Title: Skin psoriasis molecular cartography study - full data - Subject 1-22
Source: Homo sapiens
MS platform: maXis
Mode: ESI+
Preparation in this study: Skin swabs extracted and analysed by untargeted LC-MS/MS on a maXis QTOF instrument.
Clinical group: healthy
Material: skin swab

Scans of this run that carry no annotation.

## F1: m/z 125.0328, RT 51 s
125.034 100
109.049 16
84.961 16
83.084 8

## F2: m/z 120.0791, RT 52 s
120.081 100
109.027 12
93.043 4
91.055 9

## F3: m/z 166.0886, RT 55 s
166.087 68
162.003 4
149.061 7
121.086 11
120.082 100
97.100 4

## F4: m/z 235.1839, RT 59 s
219.043 23
202.134 25
195.012 80
120.084 53
87.098 56
86.097 100

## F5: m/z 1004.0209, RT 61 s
951.050 3
945.549 4
945.007 14
943.995 100
938.176 4
802.685 4
753.041 10
649.855 3
621.475 8
556.803 6
522.866 2
482.682 5
415.970 4
259.947 7
209.084 15
84.079 15

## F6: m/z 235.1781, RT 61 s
235.181 100
217.103 21
207.053 8
200.928 9
192.960 12
86.097 29

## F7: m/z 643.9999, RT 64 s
644.006 100
565.027 4
512.340 6
339.943 8
329.917 4
272.830 7
261.985 6
163.994 11

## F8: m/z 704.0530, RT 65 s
646.020 10
645.014 22
644.010 100
619.963 13
441.808 6
401.857 6
84.083 12

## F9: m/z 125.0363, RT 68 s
106.712 33
102.969 100
84.958 91

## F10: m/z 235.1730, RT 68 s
233.106 15
216.961 54
213.928 33
208.037 34
195.017 60
156.063 55
132.101 54
86.098 100

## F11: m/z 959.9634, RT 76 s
959.953 100
958.023 13
825.133 6
742.053 21
693.965 19
677.729 16
664.693 24
647.645 14
643.993 16
642.773 15
586.711 8
504.699 11
167.039 31
164.932 25

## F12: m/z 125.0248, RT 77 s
120.972 11
84.960 100

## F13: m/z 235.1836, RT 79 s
235.183 100
225.060 9
223.111 4
161.017 11
86.095 12

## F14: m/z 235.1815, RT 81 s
235.180 100
86.094 4

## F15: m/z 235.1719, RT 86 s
229.992 32
207.029 34
192.949 13
125.028 29
99.988 40
86.097 100

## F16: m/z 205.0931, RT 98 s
189.063 10
188.855 4
188.070 100
186.967 2
170.059 13
146.058 18
145.100 8
144.087 8

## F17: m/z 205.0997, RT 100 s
190.091 17
189.120 5
189.075 43
188.072 100
163.002 13
159.092 11
147.061 9
146.059 32
118.069 14

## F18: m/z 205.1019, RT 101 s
189.076 11
188.071 100
182.947 6
169.088 4
163.940 5
160.010 4
146.061 12

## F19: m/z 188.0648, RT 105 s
170.059 60
159.967 40
148.120 11
146.065 46
146.012 16
144.081 100
135.046 54

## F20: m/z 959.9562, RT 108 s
959.963 100
958.036 16
957.999 11
828.798 15
810.750 14
776.855 24
764.697 15
644.033 8
585.276 21
468.942 18
386.127 15
363.322 13
335.911 21
302.942 23
279.024 18
129.056 24

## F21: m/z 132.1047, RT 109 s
132.104 100
122.016 8
86.095 25

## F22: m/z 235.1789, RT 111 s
210.961 69
177.054 68
162.991 88
161.130 100
137.096 78
81.067 74

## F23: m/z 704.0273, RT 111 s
669.080 8
665.891 15
645.822 4
645.023 16
644.037 71
644.007 100
596.970 15
433.991 13
381.948 17
371.926 16

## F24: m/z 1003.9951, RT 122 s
945.002 29
943.995 100
892.604 5
681.259 9
674.125 8
670.714 8
645.027 6
446.723 3
385.234 12
383.095 9
367.895 9
203.035 5
185.071 8

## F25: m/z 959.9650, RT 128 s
959.953 100
921.331 16
920.968 13
866.735 14
756.668 18
734.785 19
732.676 14
731.554 9
676.834 19
622.038 5
537.013 14
501.165 7
447.025 15
434.978 22
329.937 16

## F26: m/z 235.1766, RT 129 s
173.086 42
86.095 100

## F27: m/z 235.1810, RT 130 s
235.177 100
217.117 7
210.958 7
174.995 12
163.073 5
135.080 9
86.097 19

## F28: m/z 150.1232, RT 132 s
119.081 16
91.053 100

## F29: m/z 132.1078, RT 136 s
122.022 100

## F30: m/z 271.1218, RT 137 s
271.126 100
253.135 11
253.041 15
230.135 9
228.112 9
211.079 16
184.004 10
113.093 11

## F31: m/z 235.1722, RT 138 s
211.950 37
135.035 40
86.094 100

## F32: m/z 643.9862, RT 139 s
523.047 65
515.059 58
460.772 69
451.101 100
426.215 96
393.110 73
330.818 67
271.060 73
267.064 79

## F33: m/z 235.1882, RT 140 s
125.037 60
86.101 100
84.959 33

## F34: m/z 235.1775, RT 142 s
235.180 100
224.964 5
219.119 7
218.959 4
217.101 12
120.031 10
99.054 2
86.097 19

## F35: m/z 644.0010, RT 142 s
644.008 100
541.918 5
509.013 9
482.006 14
353.061 7
276.909 10
253.101 13
167.043 10

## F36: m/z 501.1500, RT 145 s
501.153 100
430.923 9
418.960 14
401.283 16
369.126 18
318.082 12
298.998 8
185.079 10

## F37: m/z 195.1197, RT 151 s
182.055 53
179.129 72
177.114 61
176.974 57
171.040 49
170.974 59
154.973 96
137.009 75
97.099 100

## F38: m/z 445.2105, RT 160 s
443.249 8
425.109 5
403.918 10
364.933 9
362.831 10
347.110 8
313.907 4
285.122 5
284.125 14
267.740 5
266.144 28
265.141 100
263.059 14
248.139 14
247.138 29
234.839 3
211.109 22
177.971 5
129.063 4

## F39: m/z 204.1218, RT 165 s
204.120 78
183.057 24
158.116 100

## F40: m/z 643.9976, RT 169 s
634.294 17
609.269 33
520.158 20
509.925 31
505.156 75
492.948 56
419.179 47
344.992 46
343.139 65
335.154 100
297.062 34

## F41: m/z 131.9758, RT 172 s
86.095 100

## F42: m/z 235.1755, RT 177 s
229.020 30
217.110 38
210.960 18
188.961 23
173.075 26
157.969 18
144.078 20
86.092 100

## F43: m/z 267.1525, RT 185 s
267.154 100
251.163 12
249.107 32
231.100 17
223.146 15
214.982 14
214.930 22
187.071 16
136.006 30
135.097 26
111.109 18

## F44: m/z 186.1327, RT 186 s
186.135 14
181.124 11
180.019 4
167.100 16
163.114 100
105.936 18

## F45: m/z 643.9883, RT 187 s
641.303 20
545.189 45
507.049 61
488.206 24
413.106 35
412.957 39
394.938 19
394.013 36
359.995 56
341.038 30
337.147 32
329.194 40
323.152 32
265.021 28
256.924 69
256.096 44
181.051 100
125.031 48

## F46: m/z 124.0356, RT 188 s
124.087 100
124.036 14
123.051 21

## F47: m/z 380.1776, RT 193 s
361.056 6
349.226 7
325.214 4
278.075 8
275.118 6
257.242 11
253.143 4
250.131 6
249.137 12
248.138 100
236.046 6
189.124 3
177.048 6
165.083 8
141.162 9

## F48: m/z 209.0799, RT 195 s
209.083 100
193.079 9
191.137 9
182.095 11
179.068 2
177.058 56
147.041 14
121.065 13
118.040 13
116.003 14

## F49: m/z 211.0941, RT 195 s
209.168 19
209.147 37
162.007 46
161.081 64
151.071 100
109.103 92

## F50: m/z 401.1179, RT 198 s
401.117 100
399.257 19
399.216 21
397.111 13
385.282 14
381.100 10
375.966 17
343.100 24
337.039 5
291.098 15
290.950 11
288.925 11
281.110 19
278.932 17
265.105 12
215.075 16
212.939 25
209.079 22
168.044 15
165.086 6
81.070 34

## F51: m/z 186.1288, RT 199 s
186.130 100
181.126 55
166.122 5
164.110 27
163.114 98
145.104 42
126.055 37
109.070 7
97.968 29
